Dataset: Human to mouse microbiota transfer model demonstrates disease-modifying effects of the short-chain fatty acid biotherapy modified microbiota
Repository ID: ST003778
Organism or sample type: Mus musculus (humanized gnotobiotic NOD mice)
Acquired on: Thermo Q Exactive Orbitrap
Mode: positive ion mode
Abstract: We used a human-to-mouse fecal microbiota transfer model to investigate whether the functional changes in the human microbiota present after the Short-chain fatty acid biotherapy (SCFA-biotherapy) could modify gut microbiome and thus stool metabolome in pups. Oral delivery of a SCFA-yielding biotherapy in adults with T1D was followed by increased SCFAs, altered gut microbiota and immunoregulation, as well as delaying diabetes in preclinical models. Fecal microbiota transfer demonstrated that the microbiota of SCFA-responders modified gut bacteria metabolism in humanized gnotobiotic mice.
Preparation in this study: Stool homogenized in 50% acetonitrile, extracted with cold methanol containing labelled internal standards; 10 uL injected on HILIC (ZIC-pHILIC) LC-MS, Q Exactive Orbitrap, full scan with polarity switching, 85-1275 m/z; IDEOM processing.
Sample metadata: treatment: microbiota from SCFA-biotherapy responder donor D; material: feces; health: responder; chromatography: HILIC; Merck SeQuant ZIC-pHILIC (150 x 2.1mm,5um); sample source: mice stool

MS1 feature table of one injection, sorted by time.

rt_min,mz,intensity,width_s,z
4.19,489.358,1.2e6,60,-
4.21,832.572,2.4e6,33,-
4.21,680.518,1.5e6,59,-
4.22,785.592,1.2e6,32,-
4.24,476.307,1.8e6,23,-
4.27,357.280,5.0e6,33,-
4.27,359.222,2.1e6,52,-
4.27,412.333,1.5e6,35,-
4.27,123.117,1.1e6,32,-
4.27,414.322,1.0e6,30,-
4.27,368.280,1.0e6,22,-
4.28,279.172,5.1e6,31,-
4.28,553.296,4.8e6,31,-
4.28,531.313,2.8e6,42,-
4.28,244.191,1.9e6,14,-
4.28,483.364,1.6e6,42,-
4.28,410.255,1.3e6,47,-
4.28,908.589,1.1e6,7,-
4.30,846.585,1.7e6,33,-
4.31,360.214,1.3e6,23,-
4.31,345.183,1.2e6,21,-
4.31,118.065,1.1e6,42,-
4.31,394.228,1.1e6,35,-
4.33,444.260,1.4e6,11,-
4.33,833.574,1.2e6,29,-
4.33,608.386,1.2e6,37,-
4.33,332.316,1.1e6,30,-
4.33,423.318,1.0e6,20,-
4.34,505.268,1.3e6,34,-
4.36,870.522,1.1e6,20,-
4.37,516.300,5.0e6,30,-
4.37,413.175,3.0e6,24,-
4.37,589.303,1.9e6,29,-
4.37,377.231,1.7e6,41,-
4.37,433.286,1.3e6,15,-
4.39,339.193,1.2e6,35,-
4.39,494.352,1.2e6,31,-
4.40,305.187,4.6e6,24,-
4.40,432.282,1.4e6,33,-
4.42,376.224,3.5e6,32,-
4.42,555.314,2.5e6,33,-
4.42,955.569,2.3e6,23,1
4.42,567.319,2.1e6,32,-
4.42,459.382,2.0e6,41,-
4.42,344.280,1.6e6,33,-
4.42,494.323,1.6e6,40,-
4.42,330.239,1.5e6,16,-
4.42,506.384,1.1e6,5,-
4.42,410.267,1.0e6,8,-
4.43,441.203,1.9e6,44,-
4.43,554.298,1.8e6,28,-
4.43,499.292,1.2e6,24,-
4.45,457.335,3.3e6,25,-
4.45,180.102,2.9e6,24,-
4.45,456.298,1.7e6,43,-
4.45,969.585,1.2e6,26,-
4.45,407.203,1.1e6,35,-
4.46,361.295,1.9e6,30,-
4.46,370.167,1.1e6,24,-
4.48,386.254,1.7e6,25,-
4.48,395.243,1.4e6,58,-
4.48,417.203,1.4e6,28,-
4.49,355.248,1.5e6,61,-
4.49,458.345,1.3e6,23,-
4.49,429.269,1.3e6,42,-
4.49,398.204,1.0e6,7,-
4.51,427.267,2.4e6,34,-
4.51,407.280,1.6e6,41,-
4.51,487.343,1.3e6,48,-
4.51,347.262,1.3e6,22,-
4.51,333.206,1.0e6,43,-
4.52,471.347,2.6e6,21,-
4.52,379.306,1.7e6,21,-
4.52,466.320,1.2e6,27,-
4.52,371.242,1.1e6,52,-
4.52,267.159,1.1e6,24,-
4.54,913.518,1.4e6,23,-
4.55,473.363,2.3e6,43,-
4.55,375.273,2.3e6,28,-
4.55,393.227,2.2e6,50,-
4.55,480.278,2.1e6,30,-
4.55,503.338,1.4e6,26,-
4.57,358.282,1.0e6,11,-
4.58,498.289,3.3e6,30,-
4.58,477.272,1.9e6,25,-
4.58,253.071,1.8e6,5,-
4.58,369.227,1.2e6,63,-
4.58,300.181,1.1e6,12,-
4.58,382.260,1.1e6,10,-
4.58,417.173,1.0e6,8,-
4.58,345.183,1.0e6,8,-
4.60,430.317,4.4e6,12,-
4.60,943.527,2.8e6,18,1
4.60,442.283,2.4e6,49,1
4.60,517.301,1.9e6,24,-
4.60,374.245,1.2e6,11,-
4.60,797.468,1.1e6,36,-
4.60,398.230,1.1e6,33,-
4.61,428.266,4.5e6,56,-
4.61,444.296,3.2e6,19,-
4.61,801.588,1.3e6,14,-
4.61,437.304,1.3e6,20,-
4.61,429.305,1.2e6,9,-
4.61,351.217,1.2e6,54,-
4.61,848.568,1.1e6,6,-
4.61,605.314,1.0e6,14,-
4.63,416.171,3.8e6,9,-
4.63,377.290,2.2e6,15,-
4.63,448.281,2.0e6,16,-
4.63,402.285,1.9e6,9,-
4.63,375.216,1.7e6,47,-
4.63,432.166,1.1e6,7,-
4.63,389.253,1.1e6,11,-
4.64,622.317,1.7e6,19,-
4.64,599.404,1.5e6,5,-
4.64,549.323,1.5e6,10,-
4.66,428.301,4.2e6,10,-
4.66,364.187,2.1e6,19,-
4.66,520.280,1.2e6,39,-
4.66,472.326,1.1e6,9,-
4.66,418.261,1.0e6,17,-
4.68,460.292,4.4e6,5,1
4.68,329.233,2.5e6,12,-
4.68,609.329,2.4e6,11,1
4.68,571.309,2.4e6,5,-
4.68,411.238,2.3e6,41,-
4.68,277.129,2.1e6,6,-
4.68,561.330,1.8e6,22,-
4.68,607.313,1.7e6,19,1
4.68,641.325,1.6e6,5,-
4.68,404.265,1.6e6,14,-
4.68,349.259,1.6e6,7,-
4.68,547.311,1.4e6,14,-
4.68,545.293,1.4e6,9,-
4.68,569.291,1.3e6,12,-
4.68,475.250,1.2e6,5,-
4.68,294.215,1.1e6,6,-
4.68,876.954,1.1e6,10,-
4.68,257.175,1.1e6,35,-
4.68,388.271,1.0e6,13,-
4.68,400.271,1.0e6,13,-
4.68,324.144,1.0e6,4,-
4.69,549.289,4.8e6,6,-
4.69,311.222,4.2e6,8,-
4.69,603.304,3.7e6,28,1
4.69,621.314,3.6e6,36,-
4.69,468.308,3.5e6,7,-
4.69,541.267,3.4e6,5,-
4.69,412.242,2.5e6,18,-
4.69,446.275,2.4e6,9,-
4.69,331.248,2.4e6,7,-
4.69,434.257,2.3e6,5,-
4.69,388.187,1.9e6,13,-
4.69,402.249,1.9e6,10,1
4.69,404.211,1.8e6,7,-
4.69,423.275,1.7e6,10,-
4.69,450.297,1.6e6,5,-
4.69,430.280,1.5e6,29,-
4.69,402.197,1.4e6,4,-
4.69,414.252,1.4e6,5,-
4.69,405.217,1.3e6,5,-
4.69,466.292,1.3e6,5,-
4.69,611.344,1.3e6,5,-
4.69,650.339,1.2e6,15,-
4.69,410.226,1.2e6,19,-
4.71,586.343,2.0e6,24,-
4.71,486.224,1.4e6,6,-
4.71,728.420,1.1e6,4,-
4.72,410.164,2.4e6,7,-
4.72,699.353,1.4e6,16,2
4.72,642.334,1.1e6,8,-
4.74,755.899,1.6e6,9,2
4.75,264.241,1.1e6,23,-
4.77,356.288,4.6e6,16,-
4.78,357.300,2.2e6,17,-
4.78,358.283,1.4e6,15,-
4.78,445.368,1.3e6,15,-
4.80,491.374,2.1e6,15,1
4.80,245.227,1.5e6,12,-
4.80,377.267,1.4e6,14,-
4.80,412.180,1.2e6,14,-
4.80,459.382,1.2e6,15,-
4.81,374.328,3.9e6,16,-
4.81,442.377,2.7e6,14,-
4.81,503.338,1.1e6,21,-
4.81,385.346,1.1e6,12,-
4.81,338.277,1.0e6,19,-
4.83,310.275,3.2e6,15,1
4.83,398.182,1.3e6,9,-
4.84,473.363,2.6e6,15,-
4.84,455.352,2.4e6,15,-
4.86,326.306,2.0e6,15,-
4.87,696.311,1.3e6,30,-
4.87,411.361,1.1e6,13,-
4.87,298.275,1.1e6,24,-
4.89,301.294,1.1e6,16,-
4.89,375.330,1.1e6,14,-
4.93,391.286,5.0e6,20,-
4.93,341.171,3.8e6,79,-
4.93,471.347,2.9e6,14,-
4.93,489.358,1.1e6,12,-
4.95,424.307,4.1e6,34,1
4.95,373.276,3.5e6,17,1
4.95,520.367,3.0e6,14,-
4.95,431.278,1.8e6,24,-
4.95,801.588,1.6e6,11,1
4.95,682.366,1.4e6,9,2
4.95,316.224,1.3e6,14,-
4.95,342.240,1.1e6,21,-
4.95,439.256,1.0e6,13,-
4.96,817.584,2.7e6,7,1
4.96,355.264,1.8e6,18,-
4.96,532.296,1.3e6,17,-
4.96,834.610,1.2e6,8,-
4.96,484.365,1.1e6,41,-
4.98,310.210,1.3e6,12,-
4.98,434.257,1.1e6,5,-
4.98,350.207,1.1e6,12,-
4.98,393.168,1.0e6,27,-
4.98,342.203,1.0e6,14,-
4.98,414.251,1.0e6,13,-
4.99,549.288,5.1e6,5,1
4.99,347.243,4.6e6,7,-
4.99,410.164,4.4e6,7,-
4.99,364.270,4.1e6,6,-
4.99,541.267,4.0e6,8,-
4.99,327.218,3.4e6,10,-
4.99,325.176,2.6e6,21,-
4.99,611.266,2.3e6,14,-
4.99,345.228,2.1e6,9,-
4.99,328.223,2.0e6,8,-
4.99,325.201,2.0e6,10,-
4.99,181.086,1.9e6,19,-
4.99,444.260,1.9e6,18,-
4.99,534.293,1.8e6,10,-
4.99,380.218,1.6e6,19,-
4.99,379.188,1.4e6,16,-
4.99,376.186,1.4e6,19,-
4.99,357.205,1.3e6,18,-
4.99,496.306,1.3e6,7,-
4.99,432.214,1.2e6,13,-
4.99,303.215,1.2e6,5,-
4.99,473.233,1.2e6,9,-
4.99,273.184,1.2e6,43,-
4.99,348.193,1.2e6,7,-
4.99,354.204,1.1e6,12,-
4.99,466.292,1.1e6,9,-
4.99,310.177,1.1e6,6,-
4.99,625.824,1.1e6,7,2
4.99,404.181,1.1e6,10,-
4.99,378.200,1.1e6,24,-
4.99,507.282,1.1e6,15,-
4.99,225.190,1.0e6,15,-
4.99,321.182,1.0e6,39,-
5.01,291.196,5.2e6,8,-
5.01,542.272,3.9e6,8,-
5.01,251.165,2.0e6,19,-
5.01,338.174,1.8e6,9,-
5.01,300.181,1.8e6,9,-
5.01,366.203,1.6e6,21,-
5.01,307.191,1.5e6,12,-
5.01,444.212,1.5e6,21,-
5.01,424.208,1.5e6,15,-
5.01,137.096,1.5e6,9,-
5.01,396.213,1.4e6,21,-
5.01,350.174,1.4e6,21,-
5.01,495.247,1.4e6,8,-
5.01,328.188,1.3e6,20,-
5.01,409.198,1.3e6,19,-
5.01,382.198,1.2e6,15,-
5.01,573.325,1.1e6,4,-
5.01,221.154,1.1e6,9,-
5.02,452.240,4.7e6,8,1
5.02,467.251,4.6e6,9,1
5.02,425.240,4.0e6,9,-
5.02,332.219,4.0e6,8,-
5.02,263.141,3.7e6,21,-
5.02,362.173,3.3e6,10,-
5.02,397.199,2.8e6,10,-
5.02,319.165,2.7e6,18,-
5.02,332.183,2.7e6,9,-
5.02,247.133,2.2e6,8,-
5.02,360.237,1.9e6,10,-
5.02,213.124,1.8e6,23,-
5.02,347.161,1.7e6,19,-
5.02,433.267,1.6e6,6,-
5.02,470.229,1.6e6,11,-
5.02,410.193,1.6e6,10,-
5.02,288.181,1.5e6,8,-
5.02,372.239,1.5e6,11,-
5.02,352.158,1.4e6,14,-
5.02,219.139,1.3e6,23,-
5.02,496.275,1.2e6,12,-
5.02,451.210,1.1e6,7,-
5.02,509.262,1.1e6,5,-
5.02,255.159,1.1e6,34,-
5.04,518.262,4.2e6,16,1
5.04,359.229,3.9e6,14,-
5.04,378.249,3.8e6,9,-
5.04,265.155,3.4e6,14,-
5.04,334.178,3.3e6,10,-
5.04,336.193,3.1e6,11,-
5.04,389.171,2.6e6,16,-
5.04,389.205,2.0e6,10,-
5.04,343.212,1.9e6,12,-
5.04,356.189,1.9e6,31,-
5.04,442.198,1.8e6,9,-
5.04,340.188,1.7e6,21,-
5.04,401.204,1.6e6,6,-
5.04,407.182,1.6e6,18,-
5.04,423.224,1.6e6,13,-
5.04,361.222,1.5e6,15,-
5.04,367.187,1.5e6,21,-
5.04,486.224,1.5e6,11,-
5.04,479.251,1.5e6,11,-
5.04,446.225,1.4e6,7,-
5.04,324.193,1.3e6,10,-
5.04,289.179,1.3e6,20,-
5.04,437.194,1.3e6,18,-
5.04,271.154,1.2e6,31,-
5.04,237.149,1.2e6,44,-
5.04,275.161,1.1e6,15,-
5.05,326.173,4.3e6,18,-
5.05,408.213,2.8e6,16,-
5.05,337.177,2.4e6,23,-
5.05,409.222,1.6e6,7,-
5.05,431.215,1.6e6,11,-
5.05,491.248,1.6e6,14,-
5.05,280.177,1.4e6,8,-
5.05,253.144,1.4e6,29,-
5.05,299.161,1.3e6,14,-
5.05,489.235,1.2e6,7,-
5.05,351.192,1.0e6,6,-
5.07,391.209,4.2e6,17,-
5.07,395.181,3.5e6,15,-
5.07,425.192,3.4e6,15,-
5.07,245.139,2.8e6,12,-
5.07,302.209,2.6e6,11,-
5.07,296.162,2.6e6,19,-
5.07,549.324,2.0e6,23,-
5.07,307.166,1.5e6,28,-
5.07,465.234,1.5e6,8,-
5.07,348.157,1.5e6,15,-
5.07,352.189,1.4e6,6,-
5.07,412.210,1.2e6,16,-
5.07,438.226,1.2e6,11,-
5.07,273.170,1.0e6,18,-
5.08,358.198,3.3e6,18,-
5.08,222.113,3.1e6,26,-
5.08,479.215,2.6e6,16,-
5.08,344.183,2.2e6,16,-
5.08,380.265,2.2e6,9,-
5.08,339.155,2.1e6,40,-
5.08,318.167,2.1e6,15,-
5.08,442.317,2.1e6,20,-
5.08,227.128,2.0e6,16,-
5.08,322.177,1.9e6,18,-
5.08,394.198,1.9e6,32,-
5.08,360.157,1.8e6,20,-
5.08,244.202,1.7e6,17,-
5.08,335.125,1.6e6,17,-
5.08,363.238,1.6e6,15,-
5.08,442.165,1.5e6,14,-
5.08,367.210,1.5e6,44,-
5.08,359.182,1.2e6,57,-
5.08,271.167,1.1e6,10,-
5.08,167.107,1.1e6,15,-
5.08,426.160,1.1e6,10,-
5.08,361.198,1.1e6,8,-
5.10,325.139,4.0e6,15,1
5.10,323.160,3.9e6,19,-
5.10,423.179,1.5e6,27,-
5.10,298.177,1.3e6,12,-
5.10,217.108,1.3e6,55,-
5.10,285.169,1.1e6,12,-
5.11,395.300,1.9e6,18,-
5.11,293.150,1.7e6,25,-
5.11,375.156,1.7e6,19,-
5.11,427.219,1.5e6,23,-
5.11,318.204,1.4e6,14,-
5.11,385.222,1.2e6,10,-
5.11,392.188,1.2e6,13,-
5.11,361.177,1.1e6,31,-
5.11,383.193,1.1e6,25,-
5.13,343.187,1.6e6,62,-
5.13,314.172,1.4e6,21,-
5.13,379.151,1.2e6,35,-
5.14,209.118,2.0e6,20,-
5.14,421.208,1.8e6,11,-
5.14,288.193,1.7e6,15,-
5.14,241.144,1.5e6,28,-
5.14,224.129,1.3e6,35,-
5.14,359.161,1.3e6,23,-
5.14,273.145,1.2e6,51,-
5.14,376.140,1.1e6,13,-
5.14,330.204,1.1e6,14,-
5.14,401.341,1.1e6,11,-
5.16,242.114,2.1e6,21,-
5.16,658.198,1.9e6,20,-
5.16,232.155,1.6e6,23,-
